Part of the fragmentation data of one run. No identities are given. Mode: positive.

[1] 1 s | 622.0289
622.029 / 999 | 558.016 / 43 | 541.009 / 18
540.007 / 127 | 477.990 / 51 | 475.995 / 31
455.989 / 24 | 415.973 / 19 | 413.977 / 18
393.972 / 24

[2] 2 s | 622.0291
622.029 / 999 | 558.016 / 47 | 541.009 / 15
540.006 / 119 | 477.990 / 47 | 475.993 / 28
455.987 / 23 | 415.972 / 17 | 413.977 / 17
393.971 / 25

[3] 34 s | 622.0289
622.029 / 999 | 558.016 / 47 | 541.008 / 17
540.006 / 127 | 477.990 / 47 | 475.993 / 28
455.987 / 20 | 415.972 / 17 | 413.977 / 19
393.971 / 28

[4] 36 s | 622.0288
622.029 / 999 | 558.018 / 48 | 540.006 / 125
477.989 / 51 | 475.993 / 27 | 455.988 / 23
415.972 / 20 | 413.976 / 22 | 393.970 / 27
351.960 / 14

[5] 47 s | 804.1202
644.013 / 101 | 184.103 / 107 | 183.099 / 999
181.082 / 53

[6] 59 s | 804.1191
644.014 / 124 | 184.102 / 121 | 183.100 / 999
182.090 / 39 | 181.083 / 367

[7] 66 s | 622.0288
622.029 / 999 | 558.018 / 42 | 540.006 / 123
477.990 / 49 | 475.994 / 31 | 455.987 / 22
415.973 / 17 | 413.976 / 15 | 393.972 / 26
331.954 / 14

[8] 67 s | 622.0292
622.029 / 999 | 558.016 / 45 | 541.009 / 14
540.006 / 116 | 477.990 / 49 | 475.993 / 29
455.987 / 22 | 415.972 / 20 | 413.978 / 22
393.971 / 29

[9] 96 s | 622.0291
622.029 / 999 | 558.017 / 47 | 541.009 / 16
540.007 / 116 | 477.990 / 47 | 475.992 / 26
455.988 / 23 | 415.971 / 15 | 413.976 / 17
393.971 / 28

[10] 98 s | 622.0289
622.029 / 999 | 558.016 / 46 | 541.009 / 15
540.006 / 118 | 477.989 / 49 | 475.993 / 25
455.988 / 20 | 415.974 / 17 | 413.978 / 17
393.970 / 28

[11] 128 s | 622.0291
622.029 / 999 | 558.016 / 44 | 541.009 / 16
540.006 / 123 | 477.990 / 44 | 475.993 / 26
455.988 / 23 | 415.973 / 18 | 413.978 / 19
393.971 / 26

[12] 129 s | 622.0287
622.029 / 999 | 558.017 / 45 | 541.007 / 13
540.005 / 124 | 477.989 / 51 | 475.994 / 31
455.988 / 27 | 415.971 / 21 | 413.977 / 17
393.971 / 25

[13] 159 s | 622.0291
622.029 / 999 | 558.017 / 41 | 541.009 / 15
540.007 / 118 | 477.989 / 47 | 475.994 / 28
455.989 / 23 | 415.974 / 16 | 413.976 / 15
393.971 / 27

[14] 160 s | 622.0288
622.029 / 999 | 558.016 / 43 | 540.005 / 124
477.990 / 47 | 475.995 / 28 | 455.987 / 25
415.973 / 16 | 413.977 / 17 | 393.969 / 26
331.953 / 16

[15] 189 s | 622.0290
622.029 / 999 | 558.017 / 44 | 541.010 / 14
540.006 / 124 | 477.989 / 39 | 475.993 / 26
455.988 / 24 | 415.973 / 17 | 413.977 / 18
393.971 / 24

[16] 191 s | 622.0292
622.029 / 999 | 558.017 / 45 | 541.009 / 16
540.007 / 120 | 477.989 / 47 | 475.995 / 26
455.987 / 23 | 415.974 / 20 | 413.978 / 16
393.970 / 25

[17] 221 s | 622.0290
622.029 / 999 | 558.017 / 42 | 541.009 / 16
540.006 / 110 | 477.989 / 46 | 475.994 / 24
455.987 / 25 | 415.974 / 17 | 413.976 / 18
393.970 / 24

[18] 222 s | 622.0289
622.029 / 999 | 558.017 / 46 | 541.008 / 16
540.006 / 120 | 477.990 / 43 | 475.993 / 25
455.987 / 27 | 415.973 / 20 | 413.978 / 16
393.971 / 26

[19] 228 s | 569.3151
569.314 / 999 | 301.131 / 38

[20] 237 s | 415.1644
415.162 / 85 | 281.091 / 67 | 264.081 / 91
263.080 / 986 | 246.072 / 103 | 245.069 / 999
228.063 / 69 | 227.059 / 362 | 209.047 / 95
189.045 / 51

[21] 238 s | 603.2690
433.174 / 47 | 417.169 / 32 | 416.168 / 203
415.164 / 999 | 281.090 / 35 | 264.084 / 71
263.080 / 577 | 246.072 / 39 | 245.070 / 318
227.059 / 112

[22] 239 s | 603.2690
433.174 / 48 | 417.174 / 44 | 416.168 / 178
415.164 / 999 | 281.093 / 69 | 264.084 / 89
263.080 / 909 | 246.074 / 72 | 245.069 / 613
227.059 / 166

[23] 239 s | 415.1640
347.033 / 46 | 281.087 / 78 | 264.085 / 90
263.080 / 921 | 246.072 / 86 | 245.070 / 999
227.060 / 446 | 209.049 / 159 | 189.043 / 79
171.032 / 57

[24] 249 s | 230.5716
216.026 / 111 | 215.023 / 999 | 198.015 / 96
197.012 / 878 | 184.004 / 192 | 179.001 / 629
165.994 / 154 | 160.992 / 319 | 149.060 / 324
105.034 / 835

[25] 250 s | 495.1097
305.028 / 184 | 303.030 / 476 | 286.068 / 123
285.064 / 999 | 267.054 / 851 | 249.043 / 170
215.022 / 539 | 197.012 / 456 | 179.002 / 324
160.991 / 117

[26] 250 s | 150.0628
150.064 / 15 | 106.037 / 119 | 105.034 / 999
96.052 / 12 | 95.049 / 90 | 81.034 / 26
77.039 / 78

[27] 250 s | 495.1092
305.030 / 148 | 303.030 / 469 | 286.068 / 138
285.064 / 999 | 285.020 / 141 | 267.054 / 811
249.044 / 178 | 215.022 / 542 | 197.012 / 423
179.002 / 265

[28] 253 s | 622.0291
622.029 / 999 | 558.017 / 44 | 541.009 / 15
540.007 / 123 | 477.990 / 46 | 475.994 / 29
455.987 / 26 | 415.974 / 20 | 413.978 / 17
393.970 / 28

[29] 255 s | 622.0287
622.029 / 999 | 558.017 / 46 | 541.007 / 19
540.006 / 126 | 477.989 / 55 | 475.994 / 29
455.987 / 22 | 415.972 / 16 | 413.976 / 17
393.971 / 29

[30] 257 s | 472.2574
472.257 / 999 | 470.753 / 43 | 469.750 / 178
469.252 / 161 | 447.231 / 40 | 251.080 / 37
233.074 / 50 | 215.021 / 36 | 197.009 / 44
133.086 / 50

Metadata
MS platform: maXis
Study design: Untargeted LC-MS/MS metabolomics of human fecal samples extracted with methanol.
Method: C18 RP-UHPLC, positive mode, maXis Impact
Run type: blank
Data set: DDW fecal samples
Repository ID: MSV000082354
